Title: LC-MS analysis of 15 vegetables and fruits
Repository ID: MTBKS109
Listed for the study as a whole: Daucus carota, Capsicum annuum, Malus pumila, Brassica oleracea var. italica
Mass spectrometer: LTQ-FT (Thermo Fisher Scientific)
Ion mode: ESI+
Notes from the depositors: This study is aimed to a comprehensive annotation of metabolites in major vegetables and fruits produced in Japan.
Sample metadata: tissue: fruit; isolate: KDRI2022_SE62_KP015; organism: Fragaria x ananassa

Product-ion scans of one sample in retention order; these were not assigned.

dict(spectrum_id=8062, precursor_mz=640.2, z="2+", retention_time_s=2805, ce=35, MZ=np.array([485.0,330.2]), I=np.array([1000,182]))

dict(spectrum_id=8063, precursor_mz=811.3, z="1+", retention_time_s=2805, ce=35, MZ=np.array([424.4,726.1,461.5,489.4,512.4,793.2,778.5,792.0,705.5,693.6,767.5,612.5,666.4,297.4,635.4,325.3,602.1,348.2]), I=np.array([1000,692,617,544,515,501,475,465,436,342,311,294,281,235,170,163,156,127]))

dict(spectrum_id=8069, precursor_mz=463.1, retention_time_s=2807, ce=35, MZ=np.array([287.1]), I=np.array([1000]))

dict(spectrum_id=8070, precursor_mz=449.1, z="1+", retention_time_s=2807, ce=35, MZ=np.array([287.2,431.2]), I=np.array([1000,39]))

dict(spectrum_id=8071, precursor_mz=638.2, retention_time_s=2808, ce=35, MZ=np.array([619.7,506.2,620.9,594.3,576.3,463.4,476.1,255.3,602.5,439.9,603.2,629.5,621.7,312.2,565.5,590.6,572.8,490.4]), I=np.array([1000,474,430,369,309,273,266,250,248,238,205,186,170,169,169,141,132,115]))

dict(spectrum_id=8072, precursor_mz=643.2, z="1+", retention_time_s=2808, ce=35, MZ=np.array([333.1]), I=np.array([1000]))

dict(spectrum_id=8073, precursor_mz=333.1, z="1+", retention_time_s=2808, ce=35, MZ=np.array([184.9,171.0]), I=np.array([1000,56]))

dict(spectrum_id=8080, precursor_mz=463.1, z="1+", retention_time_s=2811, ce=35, MZ=np.array([287.0]), I=np.array([1000]))

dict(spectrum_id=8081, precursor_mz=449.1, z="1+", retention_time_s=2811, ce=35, MZ=np.array([287.1]), I=np.array([1000]))

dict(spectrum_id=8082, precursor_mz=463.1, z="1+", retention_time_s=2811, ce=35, MZ=np.array([288.0,287.1,373.1,249.0,189.0,261.1,385.2,161.0]), I=np.array([1000,604,542,297,115,56,45,37]))

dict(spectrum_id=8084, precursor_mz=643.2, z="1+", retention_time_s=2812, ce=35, MZ=np.array([333.2,335.4,625.3]), I=np.array([1000,58,34]))

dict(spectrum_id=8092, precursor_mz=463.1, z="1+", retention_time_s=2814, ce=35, MZ=np.array([287.1]), I=np.array([1000]))

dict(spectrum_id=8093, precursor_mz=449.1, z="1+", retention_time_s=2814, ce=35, MZ=np.array([287.1]), I=np.array([1000]))

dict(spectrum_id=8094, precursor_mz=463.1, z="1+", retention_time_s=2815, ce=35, MZ=np.array([288.1,287.1,373.2,249.0]), I=np.array([1000,815,135,67]))

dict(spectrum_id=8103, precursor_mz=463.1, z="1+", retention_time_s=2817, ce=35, MZ=np.array([288.1,287.1,373.1,249.1]), I=np.array([1000,565,66,40]))

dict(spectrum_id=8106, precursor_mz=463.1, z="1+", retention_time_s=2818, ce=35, MZ=np.array([289.1,288.0,287.1,373.1,249.0,374.2,189.0,261.1,250.1]), I=np.array([1000,736,697,293,161,107,56,41,36]))

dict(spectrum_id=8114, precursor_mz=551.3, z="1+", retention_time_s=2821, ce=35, MZ=np.array([303.1,533.1,515.1]), I=np.array([1000,52,33]))

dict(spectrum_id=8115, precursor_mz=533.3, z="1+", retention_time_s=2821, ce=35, MZ=np.array([515.3,501.1,353.4,401.3,287.1,370.4,399.4,400.7,504.8,220.8,503.2,497.2,285.0,239.0,155.0,341.1,518.2,487.1]), I=np.array([1000,214,205,195,194,185,180,163,131,122,119,118,115,111,99,96,87,82]))

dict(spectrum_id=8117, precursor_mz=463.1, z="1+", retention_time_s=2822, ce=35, MZ=np.array([289.1,287.1,288.1,373.1,249.0,374.2,303.1,189.1]), I=np.array([1000,528,524,193,105,77,38,31]))

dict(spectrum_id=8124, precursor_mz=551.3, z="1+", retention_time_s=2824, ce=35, MZ=np.array([303.1,532.9,239.0,401.0,221.1,532.3,203.1,383.3,419.1]), I=np.array([1000,214,119,83,82,55,39,38,35]))

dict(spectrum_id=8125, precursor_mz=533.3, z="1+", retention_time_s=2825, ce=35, MZ=np.array([401.0,515.1,221.2,474.4,262.7,487.1,238.9,313.0,317.3,437.1,371.1,287.1,206.0,443.1,379.1,255.2,275.0,303.0]), I=np.array([1000,898,659,562,557,482,428,427,413,374,337,298,296,274,254,245,238,236]))

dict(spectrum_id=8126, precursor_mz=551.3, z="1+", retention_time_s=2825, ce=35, MZ=np.array([304.2,303.1,534.0,238.6,532.9,318.4,286.1,371.5,423.3,400.1,436.9,336.5,489.1,516.1]), I=np.array([1000,355,98,50,50,40,38,38,36,35,34,32,31,31]))

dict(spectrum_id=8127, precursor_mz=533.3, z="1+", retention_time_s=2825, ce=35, MZ=np.array([287.0,327.1,516.0,354.1,372.0,429.5,516.6,355.2,480.3,349.8,309.2,412.4,524.8,240.0,456.2,177.2,498.1,299.0]), I=np.array([1000,241,199,149,124,94,90,79,69,68,65,64,62,61,54,52,50,47]))

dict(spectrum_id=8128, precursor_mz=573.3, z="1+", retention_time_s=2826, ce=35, MZ=np.array([335.1,441.3,275.1,336.1]), I=np.array([1000,160,64,48]))

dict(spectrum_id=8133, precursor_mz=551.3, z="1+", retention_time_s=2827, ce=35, MZ=np.array([303.1,532.8,239.1,203.1,400.9,383.1,419.1,221.1,256.8,370.9,514.9,353.1,389.1,160.9,347.2]), I=np.array([1000,573,266,169,156,154,136,120,103,71,50,37,36,33,31]))

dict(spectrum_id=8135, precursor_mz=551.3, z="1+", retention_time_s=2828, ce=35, MZ=np.array([303.2,304.1,534.1,419.0,522.1,462.5,367.3,287.0,295.2,384.5,420.4,334.0,258.0,436.1,516.1,400.8,424.4,343.3]), I=np.array([1000,943,323,170,154,148,123,121,119,104,104,96,85,83,78,71,66,64]))

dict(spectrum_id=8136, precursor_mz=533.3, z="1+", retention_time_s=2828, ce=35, MZ=np.array([287.1,327.2,516.3,459.6,520.1,342.3,498.4,317.1,252.2,291.1,499.6,203.0,488.4,383.8,157.0,415.2,352.6,448.9]), I=np.array([1000,787,574,375,329,283,282,233,225,180,165,162,151,147,140,136,127,120]))

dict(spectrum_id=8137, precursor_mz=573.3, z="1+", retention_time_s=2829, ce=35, MZ=np.array([335.1,441.3,275.2,336.1]), I=np.array([1000,146,60,58]))

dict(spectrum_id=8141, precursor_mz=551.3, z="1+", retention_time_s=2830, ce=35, MZ=np.array([304.1,303.1,533.0,533.9,535.4,505.1,222.6,389.3,327.0,371.2,439.4,534.5,506.6,317.4,462.4,240.2,239.3,420.2]), I=np.array([1000,558,193,162,118,114,97,92,88,72,72,67,65,64,63,56,55,55]))

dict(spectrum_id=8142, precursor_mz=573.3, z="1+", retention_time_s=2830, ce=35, MZ=np.array([335.1,441.3,336.1,275.1]), I=np.array([1000,153,47,47]))

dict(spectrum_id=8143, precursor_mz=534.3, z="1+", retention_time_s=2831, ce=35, MZ=np.array([287.2,309.3,516.0,327.1,372.4,402.1,168.0,323.9,351.4,489.3,474.3,290.9,490.6,444.2,221.2,401.2,366.0,354.2]), I=np.array([1000,370,368,362,170,163,155,122,118,117,114,100,96,94,89,82,81,77]))

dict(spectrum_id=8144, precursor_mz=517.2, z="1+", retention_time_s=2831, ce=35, MZ=np.array([271.0]), I=np.array([1000]))

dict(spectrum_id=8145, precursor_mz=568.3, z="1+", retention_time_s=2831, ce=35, MZ=np.array([550.2,404.8,406.3,486.9,551.1,385.0,361.3,412.5,547.5,499.2,538.3,247.0,472.6,284.5,335.4,474.8,344.1,461.4]), I=np.array([1000,393,241,239,235,215,203,196,168,163,155,148,138,128,108,105,104,104]))

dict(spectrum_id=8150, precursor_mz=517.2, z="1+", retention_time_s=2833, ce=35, MZ=np.array([271.0]), I=np.array([1000]))

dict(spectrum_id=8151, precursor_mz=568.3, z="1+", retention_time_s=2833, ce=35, MZ=np.array([550.4,498.8,547.3,331.5,444.8,492.3,532.2,388.8,223.2,533.2,317.5,381.4,439.4,219.0,551.5,417.2,494.1,432.1]), I=np.array([1000,458,372,364,270,248,241,202,187,181,175,172,172,145,139,136,135,128]))

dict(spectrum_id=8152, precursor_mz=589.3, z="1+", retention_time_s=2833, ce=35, MZ=np.array([571.2,469.1,335.0,553.3,567.6,303.8,477.3,371.2,317.3,420.3,539.2,555.7,458.3,399.7,536.9,281.2,544.4,341.2]), I=np.array([1000,934,550,430,391,368,335,298,266,247,235,225,212,196,193,177,176,170]))

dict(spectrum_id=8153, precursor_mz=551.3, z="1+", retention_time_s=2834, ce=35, MZ=np.array([535.1,537.4,417.5,517.0,492.7,536.1,402.6,507.0,401.1,305.2,481.3,382.3,304.2,275.0,419.3,433.0,238.9,472.9]), I=np.array([1000,493,313,258,203,200,190,167,165,148,142,139,134,127,120,117,112,108]))

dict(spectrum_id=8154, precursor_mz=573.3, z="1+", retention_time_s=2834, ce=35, MZ=np.array([335.1,441.3,336.1,275.1]), I=np.array([1000,134,114,56]))

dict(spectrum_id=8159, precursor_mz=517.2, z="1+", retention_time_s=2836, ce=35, MZ=np.array([271.0]), I=np.array([1000]))

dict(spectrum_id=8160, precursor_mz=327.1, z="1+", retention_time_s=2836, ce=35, MZ=np.array([309.0,270.2,251.0,269.2]), I=np.array([1000,64,55,33]))

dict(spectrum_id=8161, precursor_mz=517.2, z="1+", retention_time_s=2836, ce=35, MZ=np.array([271.1,272.0]), I=np.array([1000,995]))

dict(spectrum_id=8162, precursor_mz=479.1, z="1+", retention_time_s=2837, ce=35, MZ=np.array([317.1,303.1,461.3,253.3]), I=np.array([1000,388,60,39]))

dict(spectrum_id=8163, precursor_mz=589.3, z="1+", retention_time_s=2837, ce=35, MZ=np.array([571.4,553.2,427.3,340.9,481.1,401.4,457.3,525.5,437.7,315.4,323.2,469.1,443.4,548.1,498.7,327.1,212.3,307.0]), I=np.array([1000,408,298,159,147,146,140,138,130,122,109,108,98,95,95,91,87,87]))

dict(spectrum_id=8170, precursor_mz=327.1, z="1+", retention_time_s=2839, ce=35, MZ=np.array([309.0,270.1]), I=np.array([1000,31]))

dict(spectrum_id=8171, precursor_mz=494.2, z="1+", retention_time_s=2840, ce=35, MZ=np.array([403.1,249.1,261.1,189.0,201.1,209.0,415.2,432.9,161.0,318.2,167.1,191.1,477.5]), I=np.array([1000,496,191,172,89,68,55,43,42,40,40,31,31]))

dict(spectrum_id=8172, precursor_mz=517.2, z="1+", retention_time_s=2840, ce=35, MZ=np.array([272.1,271.0]), I=np.array([1000,980]))

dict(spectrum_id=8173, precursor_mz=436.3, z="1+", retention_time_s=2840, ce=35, MZ=np.array([274.1,273.2,418.4,391.0,238.9,417.4,143.1,355.1,419.2,315.0,400.8,337.3,221.2,421.4,408.0,203.3,168.9,307.0]), I=np.array([1000,474,424,317,164,135,92,80,70,61,58,52,48,44,41,40,37,33]))

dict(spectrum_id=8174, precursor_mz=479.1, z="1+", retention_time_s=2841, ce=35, MZ=np.array([317.1,303.1,461.2,253.2]), I=np.array([1000,339,45,40]))

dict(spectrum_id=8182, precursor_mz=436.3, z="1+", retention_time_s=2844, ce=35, MZ=np.array([418.3,274.1,273.0,391.3,221.1,238.9,390.4,142.9,419.1,337.1,319.2,408.2,270.9,124.7,276.1,203.1,364.4,157.0]), I=np.array([1000,963,482,397,383,268,125,99,77,74,72,70,69,68,68,64,62,61]))

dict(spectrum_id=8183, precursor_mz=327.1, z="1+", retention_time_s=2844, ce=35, MZ=np.array([309.0]), I=np.array([1000]))

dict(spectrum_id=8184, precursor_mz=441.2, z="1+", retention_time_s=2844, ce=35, MZ=np.array([263.2,201.0,261.2,203.0]), I=np.array([1000,279,168,106]))

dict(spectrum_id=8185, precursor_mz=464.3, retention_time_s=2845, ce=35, MZ=np.array([373.1,249.1,221.1,203.1,189.1,261.1,385.3,143.0,161.0,201.1,239.2,147.0]), I=np.array([1000,535,255,252,140,124,114,99,92,51,44,35]))

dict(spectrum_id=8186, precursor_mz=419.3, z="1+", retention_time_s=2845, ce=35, MZ=np.array([401.2,383.2,291.1,347.3,299.2,329.0,338.2,365.4,400.6,391.6,143.2,364.7,354.8,149.0,387.3,287.1,405.8,331.1]), I=np.array([1000,420,213,160,133,125,116,107,99,96,93,82,81,70,70,70,62,62]))

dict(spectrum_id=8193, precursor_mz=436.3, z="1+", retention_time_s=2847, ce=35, MZ=np.array([418.3,274.1,391.2,408.2,239.2,273.1,419.3,400.6,221.1,413.4,143.1,330.1,406.2,416.2,305.3,259.9,300.3,389.3]), I=np.array([1000,481,471,457,375,357,307,250,193,159,153,141,126,103,100,94,83,81]))

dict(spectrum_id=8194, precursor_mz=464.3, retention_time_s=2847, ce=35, MZ=np.array([373.2,249.1,221.1,203.1,189.1,261.1,143.0,201.2,160.9,385.2,239.0,147.0]), I=np.array([1000,597,355,297,205,159,113,103,101,91,83,60]))

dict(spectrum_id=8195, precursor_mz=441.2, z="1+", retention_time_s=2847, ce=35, MZ=np.array([263.2,201.0,261.2,203.0]), I=np.array([1000,350,135,88]))

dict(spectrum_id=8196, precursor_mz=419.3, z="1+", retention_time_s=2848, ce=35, MZ=np.array([401.1,383.1,275.1,375.3,127.0,365.1,347.2,345.1,340.7,159.5,391.9,257.0,287.0,395.3,359.3,391.2,221.1,238.8]), I=np.array([1000,250,123,105,95,93,91,87,86,82,77,75,69,69,66,66,64,62]))

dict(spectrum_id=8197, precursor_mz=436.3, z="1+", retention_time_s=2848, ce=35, MZ=np.array([419.2,273.2,275.2,319.3,420.0,391.0,429.3,274.1,395.1,197.2,277.3,407.2,222.1,410.2,190.9,156.0,231.3,314.1]), I=np.array([1000,539,482,465,440,427,334,252,243,227,211,207,194,187,170,166,148,135]))

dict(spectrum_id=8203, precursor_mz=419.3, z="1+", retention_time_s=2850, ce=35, MZ=np.array([401.0,383.2,273.1,177.2,347.1,361.2,293.0,365.1,219.3,287.1,205.5,256.9,221.1,313.3,290.1,341.2,321.1,302.1]), I=np.array([1000,581,129,106,106,80,73,71,69,67,64,51,45,44,43,38,38,34]))

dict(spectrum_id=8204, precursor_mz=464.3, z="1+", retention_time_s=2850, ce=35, MZ=np.array([373.1,249.0,221.1,203.2,261.1,189.1,142.9,385.2,161.0,239.1,201.1,147.0,383.1]), I=np.array([1000,483,320,266,151,141,124,88,77,69,58,35,33]))

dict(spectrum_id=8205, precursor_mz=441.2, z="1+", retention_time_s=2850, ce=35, MZ=np.array([263.2,200.9,261.2,202.9]), I=np.array([1000,333,135,82]))

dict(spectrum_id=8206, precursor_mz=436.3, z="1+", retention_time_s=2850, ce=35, MZ=np.array([418.9,419.8,239.1,293.0,347.2,401.7,275.2,355.1,240.2,392.2,222.1,291.0,391.5,274.1,305.0,271.2,309.0,374.2]), I=np.array([1000,892,589,438,307,306,255,228,215,214,181,149,146,143,133,123,119,113]))

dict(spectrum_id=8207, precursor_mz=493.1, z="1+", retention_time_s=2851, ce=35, MZ=np.array([317.1]), I=np.array([1000]))

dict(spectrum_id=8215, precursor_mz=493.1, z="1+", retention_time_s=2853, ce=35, MZ=np.array([317.1]), I=np.array([1000]))

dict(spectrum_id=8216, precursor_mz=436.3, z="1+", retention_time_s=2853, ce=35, MZ=np.array([419.3,347.3,275.0,279.2,347.9,240.1,391.1,319.3,420.3,418.3,409.1,293.1,411.6,351.4,220.2,353.4,356.1,421.2]), I=np.array([1000,534,443,271,258,247,222,222,209,194,176,174,174,160,155,148,145,142]))

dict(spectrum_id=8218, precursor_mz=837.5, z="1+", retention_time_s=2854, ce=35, MZ=np.array([819.1,674.9,780.2,805.3,683.4,643.6,530.4,653.3,490.4,708.7,769.6,601.2,736.7,739.6,632.7,565.1,547.0,625.3]), I=np.array([1000,441,335,333,329,312,294,257,209,207,190,150,121,120,109,93,92,77]))

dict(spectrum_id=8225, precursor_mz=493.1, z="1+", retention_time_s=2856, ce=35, MZ=np.array([317.1]), I=np.array([1000]))

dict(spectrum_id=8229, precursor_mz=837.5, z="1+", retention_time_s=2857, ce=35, MZ=np.array([819.0,547.1,794.4,607.2,657.8,750.7,675.3,565.1,617.7,805.3,820.2,664.6,643.5,751.4,399.0,727.2,700.2,764.7]), I=np.array([1000,794,680,524,497,377,344,277,277,273,262,257,253,223,198,193,181,177]))

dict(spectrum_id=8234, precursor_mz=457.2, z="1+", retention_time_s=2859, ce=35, MZ=np.array([279.1,295.2,439.3,216.9,391.2,277.2,337.2,397.3,221.2,433.5,379.3,339.1,387.1,177.1,147.1,293.0,365.4,323.3]), I=np.array([1000,829,816,704,575,501,452,439,342,330,273,271,231,213,201,191,184,163]))

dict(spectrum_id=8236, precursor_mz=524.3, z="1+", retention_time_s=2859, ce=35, MZ=np.array([295.0,195.0,506.2,314.8,267.1,285.2,312.9,297.0,152.9,258.9,278.9,249.0,429.1,404.5,514.6,159.1,276.9,211.3]), I=np.array([1000,348,322,307,282,249,222,211,210,205,204,146,123,115,106,104,102,95]))

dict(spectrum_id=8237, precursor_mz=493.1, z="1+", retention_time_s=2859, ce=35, MZ=np.array([318.1,317.2]), I=np.array([1000,576]))

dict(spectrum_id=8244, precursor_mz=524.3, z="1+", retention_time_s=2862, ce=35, MZ=np.array([295.0,314.8,267.1,194.7,259.0,297.0,506.3,313.0,447.1,276.9,488.2,285.2,429.2,241.1,356.1,153.1,279.2,216.9]), I=np.array([1000,478,458,401,337,209,207,205,203,168,168,163,161,133,112,108,103,91]))

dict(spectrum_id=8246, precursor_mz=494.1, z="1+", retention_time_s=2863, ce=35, MZ=np.array([318.1,317.1]), I=np.array([1000,527]))

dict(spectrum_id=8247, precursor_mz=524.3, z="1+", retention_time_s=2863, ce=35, MZ=np.array([295.1,315.9,507.2,295.9,448.1,447.2,259.8,195.1,312.5,259.2,268.1,297.1,435.5,277.5,356.7,508.1,162.8,286.1]), I=np.array([1000,673,522,494,410,335,327,315,285,266,266,245,186,177,141,135,134,128]))
